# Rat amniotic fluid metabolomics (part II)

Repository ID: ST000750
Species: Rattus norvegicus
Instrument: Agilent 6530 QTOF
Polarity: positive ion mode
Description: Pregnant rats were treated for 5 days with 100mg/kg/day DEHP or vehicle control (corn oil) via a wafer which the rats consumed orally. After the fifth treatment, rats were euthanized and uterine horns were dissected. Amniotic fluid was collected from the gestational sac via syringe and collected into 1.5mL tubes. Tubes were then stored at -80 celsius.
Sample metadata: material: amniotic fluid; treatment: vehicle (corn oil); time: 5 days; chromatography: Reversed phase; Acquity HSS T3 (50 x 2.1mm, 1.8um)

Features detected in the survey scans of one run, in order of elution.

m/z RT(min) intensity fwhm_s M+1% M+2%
299.190 22.83 4.7e3 4 - -
732.482 22.83 4.4e3 3 - -
703.539 22.83 4.3e3 4 48 -
627.523 22.83 4.2e3 3 46 -
353.262 22.83 3.7e3 7 - -
610.354 22.83 3.5e3 6 57 -
425.151 22.83 3.2e3 4 - -
601.451 22.83 2.6e3 4 - -
276.222 22.83 2.3e3 3 - -
807.667 22.83 2.3e3 2 - -
81.019 22.83 2.2e3 2 - -
387.760 22.83 2.2e3 4 - -
555.423 22.83 2.2e3 2 - -
374.727 22.83 2.0e3 3 - -
493.357 22.83 2.0e3 5 - -
420.248 22.83 1.9e3 3 - -
426.254 22.83 1.9e3 4 - -
412.153 22.83 1.9e3 3 - -
279.221 22.83 1.8e3 4 - -
691.490 22.83 1.7e3 4 - -
294.169 22.84 8.4e3 3 - -
242.212 22.84 7.0e3 3 - -
686.530 22.84 5.7e3 2 45 -
538.376 22.84 4.9e3 3 - -
340.213 22.84 4.6e3 5 - -
375.230 22.84 4.4e3 3 - -
370.218 22.84 4.0e3 4 - -
416.225 22.84 3.9e3 3 - -
313.166 22.84 3.8e3 6 - -
678.472 22.84 3.6e3 4 52 -
483.344 22.84 3.6e3 8 39 -
331.264 22.84 3.5e3 4 - -
492.374 22.84 3.5e3 3 - -
393.296 22.84 3.3e3 8 - -
236.162 22.84 3.0e3 3 - -
476.296 22.84 2.7e3 2 - -
264.159 22.84 2.6e3 3 - -
382.227 22.84 2.6e3 4 - -
919.644 22.84 2.1e3 2 - -
603.438 22.84 2.1e3 5 - -
431.382 22.85 4.8e3 2 36 -
356.289 22.85 4.5e3 4 - -
483.349 22.85 3.5e3 4 41 -
455.323 22.85 3.0e3 10 - -
468.339 22.85 1.8e3 7 - -
517.376 22.86 1.7e3 4 - -
127.981 22.87 4.8e3 6 - -
197.591 22.87 3.2e3 6 - -
413.256 22.87 2.8e3 10 - -
307.269 22.88 4.9e3 4 - -
903.733 22.88 4.5e3 66 39 -
555.366 22.88 3.2e3 4 - -
573.146 22.88 2.0e3 2 - -
173.106 22.88 1.9e3 4 - -
127.956 22.88 6.7e3 6 - -
297.278 22.88 4.5e3 3 - -
489.327 22.88 4.3e3 5 59 -
533.848 22.88 1.9e3 2 - -
445.298 22.89 6.2e3 3 - -
539.391 22.89 6.1e3 4 34 -
423.289 22.89 6.0e3 3 45 -
467.812 22.89 3.3e3 3 - -
533.354 22.89 3.2e3 6 - -
476.281 22.89 2.3e3 3 - -
308.200 22.89 2.2e3 6 - -
911.611 22.89 2.0e3 3 - -
420.273 22.89 1.7e3 3 - -
401.268 22.90 5.6e3 3 - -
823.576 22.90 5.1e3 3 47 -
467.321 22.90 4.5e3 3 - -
210.598 22.90 3.3e3 4 - -
507.364 22.90 3.0e3 4 42 -
283.268 22.90 2.8e3 10 - -
193.626 22.90 1.9e3 7 - -
868.609 22.90 1.9e3 2 - -
211.094 22.90 1.8e3 4 - -
181.622 22.91 8.5e3 3 33 -
384.210 22.91 4.5e3 3 - -
71.086 22.91 4.2e3 3 - -
161.109 22.91 3.9e3 3 - -
451.164 22.91 3.7e3 5 - -
630.513 22.91 3.2e3 2 - -
621.401 22.91 2.6e3 6 - -
353.242 22.91 2.3e3 3 - -
665.424 22.91 2.3e3 6 - -
642.504 22.91 2.1e3 3 - -
346.260 22.91 2.1e3 2 - -
239.154 22.91 2.0e3 6 - -
355.367 22.91 2.0e3 4 - -
342.189 22.91 1.7e3 3 - -
223.600 22.91 1.7e3 3 - -
57.070 22.92 5.0e3 4 - -
394.266 22.92 4.4e3 4 - -
266.182 22.92 3.4e3 3 - -
627.533 22.92 2.9e3 17 - -
288.197 22.92 2.7e3 2 - -
341.350 22.92 2.2e3 4 - -
554.462 22.92 2.1e3 3 - -
244.170 22.92 1.8e3 2 - -
174.633 22.93 7.5e3 5 32 -
